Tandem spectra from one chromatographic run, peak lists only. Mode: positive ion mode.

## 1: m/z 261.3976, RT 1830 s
193.1483 : 76 | 199.0858 : 134 | 201.1195 : 313
215.1103 : 345 | 225.1795 : 265 | 231.2103 : 53
233.0229 : 87 | 243.0955 : 1000 | 243.2864 : 39

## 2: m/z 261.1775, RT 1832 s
140.9906 : 40 | 155.1480 : 77 | 164.1795 : 126
169.1105 : 159 | 173.1349 : 726 | 181.1495 : 158
192.1796 : 38 | 197.0858 : 141 | 199.2419 : 339
201.1795 : 266 | 207.2107 : 67 | 215.1916 : 966
217.2107 : 146 | 225.1642 : 151 | 233.2713 : 217
243.2051 : 1000

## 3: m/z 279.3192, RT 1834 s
141.1171 : 39 | 149.1398 : 303 | 191.0546 : 30
201.1101 : 204 | 205.0754 : 38 | 217.2732 : 54
219.1348 : 1000 | 222.9702 : 78 | 233.0545 : 46

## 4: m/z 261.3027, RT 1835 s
173.1406 : 289 | 181.1168 : 298 | 185.1161 : 67
191.1787 : 49 | 193.2103 : 109 | 199.0243 : 126
201.1532 : 445 | 215.1398 : 501 | 233.1629 : 122
243.2065 : 1000

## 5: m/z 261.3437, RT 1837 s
159.0234 : 42 | 197.1792 : 67 | 201.1436 : 113
215.1574 : 567 | 217.1673 : 68 | 233.2748 : 142
243.1610 : 1000

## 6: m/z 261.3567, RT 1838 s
157.0868 : 55 | 162.1790 : 39 | 169.1791 : 46
171.1793 : 73 | 187.1483 : 64 | 194.0222 : 44
197.1955 : 155 | 199.2421 : 115 | 203.1170 : 95
205.1793 : 46 | 215.1724 : 558 | 219.2405 : 31
225.2254 : 129 | 242.3045 : 64 | 243.1785 : 1000
244.1787 : 39

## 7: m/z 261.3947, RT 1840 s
168.9290 : 107 | 197.0224 : 52 | 201.1954 : 94
215.1452 : 574 | 219.1886 : 489 | 225.0609 : 369
243.1011 : 1000

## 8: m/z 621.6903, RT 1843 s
621.3961 : 1000 | 621.5753 : 145 | 621.8799 : 5

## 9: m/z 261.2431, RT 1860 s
112.0546 : 83 | 134.1474 : 206 | 148.1165 : 68
159.1796 : 108 | 173.1169 : 50 | 175.0857 : 163
183.1783 : 35 | 197.2440 : 186 | 201.1796 : 90
215.2353 : 337 | 217.2419 : 114 | 225.0854 : 163
242.2731 : 275 | 243.1561 : 1000

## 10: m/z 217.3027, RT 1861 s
129.2732 : 1000 | 173.2711 : 171 | 177.0223 : 238
199.3042 : 651 | 207.7419 : 358

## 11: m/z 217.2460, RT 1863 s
144.1465 : 158 | 175.0653 : 1000 | 189.0858 : 530

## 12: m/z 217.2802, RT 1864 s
109.3358 : 387 | 188.1483 : 1000 | 198.2733 : 695

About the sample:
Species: Tithonia diversifolia
Preparation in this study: Freeze-dried samples extracted with MeOH:H2O 7:3 with hydrocortisone internal standard; C18 column, water/acetonitrile with 0.1% formic acid gradient; Bruker amaZon SL ion trap, positive mode.
Extract: methanol:water 7:3
Material: leaves
Method: positive mode, ion trap
Project: C.lacinia e T. diversifolia
